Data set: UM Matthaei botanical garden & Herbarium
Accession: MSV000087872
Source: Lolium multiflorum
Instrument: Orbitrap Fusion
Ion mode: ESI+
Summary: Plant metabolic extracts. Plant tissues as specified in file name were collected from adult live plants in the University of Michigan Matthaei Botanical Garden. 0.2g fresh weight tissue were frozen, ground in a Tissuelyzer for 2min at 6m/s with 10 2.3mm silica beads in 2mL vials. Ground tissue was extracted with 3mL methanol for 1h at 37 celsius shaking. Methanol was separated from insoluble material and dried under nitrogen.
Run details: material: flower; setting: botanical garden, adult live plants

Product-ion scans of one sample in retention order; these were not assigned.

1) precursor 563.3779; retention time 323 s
82.9436(6) / 127.0391(8) / 177.0557(6) / 177.0884(100) / 193.1197(13) / 207.0990(92) / 214.9969(5) / 223.1306(54) / 253.1409(71) / 283.1523(23) / 297.1862(7) / 329.1929(19) / 561.7958(7)

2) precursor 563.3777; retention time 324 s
85.0285(4) / 116.0685(5) / 177.0884(100) / 193.1200(12) / 207.0990(91) / 223.1311(46) / 244.7856(5) / 253.1409(71) / 271.3164(5) / 283.1512(22) / 329.1929(14) / 369.2240(8)

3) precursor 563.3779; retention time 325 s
157.8321(5) / 177.0884(97) / 193.1205(10) / 194.1835(5) / 207.0993(100) / 210.7775(5) / 223.1304(57) / 253.1409(69) / 283.1513(31) / 299.1812(7) / 329.1936(14) / 458.8322(6) / 514.9705(5)

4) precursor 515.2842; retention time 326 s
77.9960(3) / 145.0282(3) / 177.0549(20) / 245.8755(3) / 333.6528(6) / 353.2300(43) / 373.1758(4) / 515.2835(100)

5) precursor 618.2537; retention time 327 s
72.8951(2) / 82.9277(3) / 112.0295(2) / 135.9689(3) / 157.0472(5) / 215.9715(2) / 273.0952(12) / 319.0995(12) / 322.1420(8) / 324.1570(9) / 502.2067(6) / 510.7742(2) / 547.2610(3) / 547.3422(3) / 587.8296(2) / 618.2525(100)

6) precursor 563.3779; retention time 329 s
75.9646(3) / 99.9727(3) / 131.1071(7) / 177.0884(95) / 190.2076(4) / 192.9617(4) / 193.1200(11) / 207.0991(100) / 223.1301(51) / 253.1409(69) / 265.9684(4) / 283.1525(25) / 297.3666(4) / 299.1811(5) / 329.1930(20) / 333.6585(6) / 333.6772(5) / 366.0678(4) / 420.8732(4)

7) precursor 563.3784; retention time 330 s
82.9311(5) / 104.9895(4) / 177.0886(92) / 185.1828(4) / 193.1195(11) / 207.0993(100) / 223.1306(59) / 253.1407(71) / 283.1519(20) / 299.1836(6) / 329.1932(19) / 369.2235(10)

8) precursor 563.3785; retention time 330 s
177.0884(100) / 193.1200(10) / 207.0990(94) / 223.1301(50) / 253.1407(72) / 270.9193(5) / 283.1512(22) / 299.1812(7) / 314.3747(4) / 329.1937(21) / 369.2245(5) / 550.8911(5) / 551.6624(5)

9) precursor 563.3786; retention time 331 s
73.9228(3) / 79.8744(4) / 130.0159(4) / 177.0886(100) / 193.1195(13) / 200.0200(4) / 207.0992(97) / 223.1304(54) / 253.1406(67) / 283.1517(22) / 299.1825(5) / 329.1933(14) / 369.2229(6) / 494.8726(4)

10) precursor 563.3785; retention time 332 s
70.0424(3) / 176.2258(4) / 177.0884(100) / 192.0798(4) / 193.1197(9) / 207.0990(92) / 223.1305(51) / 253.1412(69) / 256.2232(4) / 279.1180(4) / 283.1518(23) / 329.1938(16) / 333.6622(10) / 333.7441(4) / 399.0987(3)

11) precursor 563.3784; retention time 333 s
72.0734(3) / 81.0506(4) / 177.0884(83) / 193.1199(10) / 207.0991(100) / 223.1304(50) / 253.1407(66) / 283.1512(26) / 299.1834(7) / 329.1932(15) / 333.6671(11) / 333.7232(4) / 339.0869(4) / 448.1323(4) / 491.9895(4) / 532.5190(4) / 540.5120(4)

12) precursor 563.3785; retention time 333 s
54.9148(3) / 59.0501(4) / 131.1064(5) / 177.0886(88) / 193.1195(11) / 207.0991(100) / 223.1303(45) / 253.1408(63) / 283.1517(24) / 329.1941(17)

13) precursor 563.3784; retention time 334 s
82.9378(4) / 102.1056(3) / 131.1068(5) / 177.0886(100) / 185.1874(4) / 193.1201(12) / 207.0990(96) / 223.1302(51) / 243.0182(4) / 253.1407(63) / 274.8405(5) / 283.1514(27) / 299.1821(5) / 329.1911(17) / 333.6788(14) / 355.8753(5) / 369.2260(7)

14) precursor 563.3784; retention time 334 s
73.0919(3) / 128.9802(4) / 131.1070(4) / 172.0445(3) / 177.0885(89) / 193.1197(10) / 202.9010(4) / 207.0992(100) / 212.1426(3) / 223.1303(57) / 251.1253(5) / 253.1410(63) / 265.1144(4) / 283.1519(26) / 299.1846(6) / 308.3511(4) / 329.1918(19) / 333.6502(12) / 369.2235(4) / 420.8827(4) / 512.7174(4)

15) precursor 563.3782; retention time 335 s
126.9123(3) / 131.1069(5) / 145.0587(4) / 177.0884(100) / 193.1197(12) / 207.0991(99) / 223.1299(52) / 253.1407(72) / 271.0093(5) / 283.1513(15) / 299.1834(5) / 303.2601(4) / 329.1930(16) / 333.6577(13) / 357.2973(3) / 367.9488(4) / 368.9446(4) / 369.2239(5) / 490.4725(4)

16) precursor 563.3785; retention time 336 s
99.9308(3) / 131.1068(3) / 177.0885(94) / 187.2327(4) / 193.1203(14) / 207.0990(100) / 223.1302(49) / 253.1408(69) / 283.1508(26) / 299.1837(4) / 329.1941(9) / 333.6864(6) / 420.9371(4) / 427.9098(4) / 501.9602(4) / 513.0428(4)

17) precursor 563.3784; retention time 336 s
82.9333(4) / 105.0783(4) / 117.0198(4) / 130.1682(4) / 131.1066(4) / 177.0885(98) / 193.1198(11) / 207.0990(100) / 223.1305(56) / 253.1407(69) / 283.1519(27) / 299.1828(5) / 329.1935(17) / 333.6808(14) / 333.7552(4)

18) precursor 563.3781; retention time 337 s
106.0654(3) / 131.1070(5) / 177.0541(4) / 177.0885(91) / 193.1201(11) / 207.0990(100) / 223.1304(57) / 251.1244(5) / 253.1412(81) / 255.9347(3) / 283.1525(26) / 299.1822(6) / 327.1805(5) / 329.1935(17) / 333.6836(10) / 369.2259(5)

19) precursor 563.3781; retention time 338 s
59.0497(5) / 131.1060(3) / 177.0884(93) / 193.1200(12) / 207.0990(100) / 223.1304(50) / 253.1407(71) / 283.1515(27) / 299.1809(6) / 315.0849(3) / 329.1936(14) / 369.2228(3) / 456.6922(3)

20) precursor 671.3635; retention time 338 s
55.0202(4) / 82.9244(5) / 131.9059(5) / 187.9456(5) / 270.9359(5) / 284.7063(6) / 285.0948(8) / 347.0951(50) / 609.3638(6) / 653.3480(6) / 671.3619(100)

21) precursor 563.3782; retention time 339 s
68.9752(3) / 177.0884(88) / 193.1202(8) / 207.0991(100) / 223.1306(49) / 253.1413(66) / 270.9872(4) / 271.0138(3) / 283.1518(20) / 301.1636(3) / 322.3103(3) / 329.1931(17) / 333.6795(14) / 342.8800(4)

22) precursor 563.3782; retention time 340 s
134.9407(3) / 177.0885(91) / 193.1195(11) / 207.0990(100) / 223.1302(37) / 253.1407(62) / 271.0452(4) / 283.1521(23) / 329.1923(14) / 333.6622(7) / 333.7030(10) / 369.2249(7) / 419.4160(3) / 420.6747(3) / 420.8850(4) / 471.1420(4)

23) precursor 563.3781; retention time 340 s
94.9120(3) / 121.8690(3) / 177.0885(95) / 193.1195(12) / 207.0992(100) / 223.1303(50) / 251.1259(4) / 253.1409(65) / 258.0175(3) / 283.1508(27) / 299.1824(6) / 329.1938(22) / 369.2253(7) / 453.6595(4)

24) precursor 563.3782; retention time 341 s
119.1223(3) / 131.1073(5) / 168.8746(3) / 177.0885(96) / 193.1193(11) / 207.0991(100) / 223.1303(54) / 253.1408(77) / 283.1515(25) / 299.1823(7) / 301.1602(3) / 329.1947(16) / 369.2259(6) / 399.7351(3)

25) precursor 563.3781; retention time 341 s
82.9343(3) / 131.1064(3) / 177.0885(97) / 193.1196(11) / 207.0989(100) / 223.1304(46) / 253.1410(73) / 271.0143(5) / 283.1514(23) / 299.1830(5) / 329.1935(14) / 333.6698(14) / 369.2255(8) / 462.9885(3)

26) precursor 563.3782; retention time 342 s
177.0885(100) / 193.1196(10) / 207.0990(89) / 223.1302(48) / 253.1409(73) / 256.3007(4) / 283.1516(24) / 326.7520(3) / 329.1933(13) / 333.6674(12) / 369.2275(5) / 403.3045(4)

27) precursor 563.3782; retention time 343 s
127.0392(7) / 131.1069(7) / 177.0885(100) / 193.1197(11) / 197.1321(5) / 207.0990(97) / 223.1306(42) / 251.1261(4) / 251.1798(4) / 253.1407(76) / 268.7682(3) / 269.1893(4) / 270.9941(4) / 283.1518(26) / 297.1859(12) / 315.1958(10) / 329.1934(14) / 369.2266(6) / 420.7656(4) / 550.9374(3)

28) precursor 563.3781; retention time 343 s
81.0710(3) / 85.0289(5) / 109.0289(4) / 127.0397(6) / 177.0885(84) / 193.1207(7) / 195.1174(4) / 197.1315(5) / 207.0990(100) / 223.1304(54) / 223.1511(5) / 251.1793(9) / 253.1405(87) / 253.1974(4) / 255.1350(3) / 269.1909(8) / 279.1761(4) / 283.1512(38) / 297.1871(23) / 299.1826(5) / 315.1956(18) / 329.1942(21) / 369.2249(11)

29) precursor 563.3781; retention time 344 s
127.0393(4) / 177.0885(73) / 193.1201(8) / 197.1329(5) / 207.0990(100) / 223.1301(57) / 223.1504(5) / 251.1796(10) / 253.1409(87) / 269.1907(4) / 279.7417(4) / 283.1513(30) / 297.1855(15) / 299.1835(8) / 301.1630(3) / 315.1967(17) / 329.1943(20) / 333.7014(12) / 347.2039(3) / 369.2244(10) / 420.9003(4)

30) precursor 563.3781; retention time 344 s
127.0391(5) / 131.1071(5) / 177.0885(93) / 193.1196(11) / 197.1336(5) / 207.0991(100) / 223.1304(51) / 246.9567(4) / 251.1250(3) / 253.1408(72) / 283.1510(18) / 297.1832(4) / 299.1814(6) / 315.1968(5) / 329.1917(16) / 369.2223(5) / 410.6921(3) / 560.7812(3)

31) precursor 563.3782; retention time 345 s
75.0956(3) / 82.9259(4) / 131.1070(4) / 170.0837(4) / 177.0885(99) / 193.1201(10) / 207.0989(100) / 223.1307(55) / 238.8702(3) / 251.1244(4) / 253.1408(74) / 283.1515(24) / 299.1837(6) / 301.8099(3) / 328.0071(3) / 329.1923(15) / 333.6652(4) / 333.6877(4) / 369.2259(7) / 402.3765(4) / 420.7946(6)

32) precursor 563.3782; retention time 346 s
177.0884(100) / 193.1198(8) / 207.0991(97) / 223.1304(59) / 251.1279(3) / 253.1406(67) / 283.1514(23) / 299.1829(4) / 329.1935(11) / 333.6557(6) / 333.6933(13) / 369.2252(7) / 388.2889(3) / 547.4199(3) / 550.9023(3)

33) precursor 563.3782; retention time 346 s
131.1070(6) / 177.0885(98) / 193.1198(9) / 207.0992(100) / 223.1304(57) / 230.1585(3) / 253.1405(70) / 283.1519(25) / 329.1929(13) / 333.6830(12) / 333.7543(3) / 369.2237(7)

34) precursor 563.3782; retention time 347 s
82.9380(4) / 177.0885(100) / 193.1196(11) / 207.0991(98) / 223.1300(51) / 233.8808(3) / 251.1252(4) / 253.1408(75) / 283.1518(29) / 299.1819(4) / 329.1927(16) / 333.6787(6) / 333.7224(11) / 369.2238(7) / 399.1377(3) / 419.0727(3) / 420.8632(3) / 532.0067(4)

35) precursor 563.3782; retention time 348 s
140.0276(3) / 177.0884(100) / 193.1197(13) / 207.0674(4) / 207.0990(95) / 223.1302(50) / 253.1405(75) / 269.2627(3) / 283.1522(26) / 299.1820(3) / 329.1944(16) / 333.6810(4) / 333.7240(12) / 369.2258(5)

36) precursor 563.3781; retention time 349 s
82.9293(5) / 131.1072(5) / 177.0884(95) / 193.1193(12) / 207.0990(100) / 223.1303(53) / 253.1408(66) / 283.1520(29) / 299.1831(6) / 317.1868(3) / 329.1910(14) / 333.7111(13) / 369.2252(4) / 420.8759(6)

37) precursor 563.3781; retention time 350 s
177.0885(100) / 185.7852(3) / 193.1202(10) / 207.0992(93) / 223.1304(55) / 253.1407(66) / 283.1519(23) / 298.2080(3) / 299.1836(7) / 329.1930(12) / 333.6951(4) / 333.7334(11) / 369.2249(7) / 413.8815(4) / 420.9118(4)

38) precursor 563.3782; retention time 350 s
177.0885(87) / 193.1195(11) / 207.0990(100) / 223.1300(55) / 253.1409(71) / 283.1511(27) / 299.1842(5) / 329.1937(17) / 466.5623(3)

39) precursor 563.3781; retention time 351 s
177.0885(95) / 193.1194(9) / 207.0991(100) / 222.1426(3) / 222.1660(3) / 223.1302(50) / 253.1410(65) / 283.1507(22) / 299.1822(6) / 329.1918(16) / 333.7166(10) / 333.7545(4) / 333.7764(4) / 369.2225(6) / 420.9436(4) / 483.5511(3) / 549.0892(5)

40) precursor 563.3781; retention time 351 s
67.9430(3) / 131.1068(6) / 177.0885(95) / 193.1201(10) / 207.0990(100) / 223.1304(51) / 253.1411(70) / 283.1522(25) / 283.1806(5) / 329.1937(15)

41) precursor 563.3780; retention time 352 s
59.0499(4) / 82.9328(3) / 177.0885(100) / 193.1199(11) / 207.0990(85) / 223.1306(47) / 253.1161(4) / 253.1410(62) / 271.0722(3) / 283.1508(21) / 293.1756(3) / 329.1932(13) / 333.6942(5) / 333.7352(12) / 369.2239(6) / 420.8723(4)

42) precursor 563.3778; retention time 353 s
82.9324(4) / 131.1063(3) / 177.0884(92) / 193.1197(14) / 207.0991(100) / 223.1301(58) / 253.1409(67) / 283.1522(29) / 299.1808(5) / 329.1930(11) / 333.7017(6) / 333.7397(6) / 337.1652(4) / 361.8431(4) / 369.2239(7)

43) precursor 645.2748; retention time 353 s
50.9827(4) / 60.9614(4) / 68.9782(5) / 75.0964(4) / 152.9125(4) / 155.1065(4) / 161.1581(5) / 333.6917(10) / 333.7311(14) / 420.9037(6) / 452.3631(6) / 509.1477(12) / 583.2741(13) / 645.2715(100)

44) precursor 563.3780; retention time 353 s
70.9944(3) / 82.9279(3) / 162.2042(3) / 177.0883(88) / 193.1198(11) / 207.0991(100) / 223.1300(53) / 253.1409(64) / 271.0500(4) / 283.1522(28) / 299.1826(5) / 321.3786(3) / 329.1909(16) / 333.7260(12) / 369.2256(7) / 516.8468(4) / 519.6238(4)

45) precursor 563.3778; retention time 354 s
131.1068(5) / 177.0884(85) / 193.1205(9) / 207.0992(100) / 207.7599(3) / 223.1301(46) / 253.1407(68) / 253.1672(4) / 283.1508(23) / 329.1939(15) / 369.2247(7) / 438.3491(4)

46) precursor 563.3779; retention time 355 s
82.9428(3) / 92.8678(3) / 151.8255(3) / 177.0885(95) / 193.1194(16) / 207.0990(100) / 223.1304(45) / 253.1405(71) / 271.0739(4) / 283.1513(24) / 299.1807(5) / 329.1919(15) / 333.7356(14) / 369.2257(5)

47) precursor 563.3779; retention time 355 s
177.0884(100) / 193.1194(10) / 207.0991(86) / 223.1306(48) / 253.1407(60) / 283.1524(21) / 299.1826(5) / 329.1934(10)

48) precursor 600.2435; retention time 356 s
219.2735(4) / 270.9968(4) / 306.1469(5) / 322.1423(9) / 326.0051(5) / 333.6783(4) / 333.7144(14) / 484.1950(19) / 528.7876(4) / 600.2411(100)

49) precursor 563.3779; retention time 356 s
70.9783(3) / 100.0172(3) / 129.9519(4) / 177.0885(100) / 193.1201(15) / 207.0991(96) / 223.1305(56) / 253.1407(73) / 271.0114(4) / 283.1522(21) / 299.1839(4) / 329.1940(11) / 329.2661(3) / 333.7088(14) / 369.2222(5) / 513.4450(4) / 523.0334(4) / 550.9791(5)

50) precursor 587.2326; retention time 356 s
77.1064(6) / 240.9333(7) / 244.2989(8) / 271.0433(8) / 292.9558(8) / 333.6746(7) / 333.7085(32) / 347.0955(9) / 407.1163(20) / 451.1073(21) / 501.2308(14) / 543.2420(86) / 587.2297(100)

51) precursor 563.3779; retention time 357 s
82.9285(4) / 139.9483(3) / 150.9605(4) / 177.0885(100) / 193.1200(9) / 207.0990(96) / 217.9716(4) / 223.1303(49) / 240.2141(4) / 253.1407(68) / 283.1524(22) / 299.1820(4) / 329.1935(13) / 333.6960(10) / 369.2248(7) / 439.8612(4)
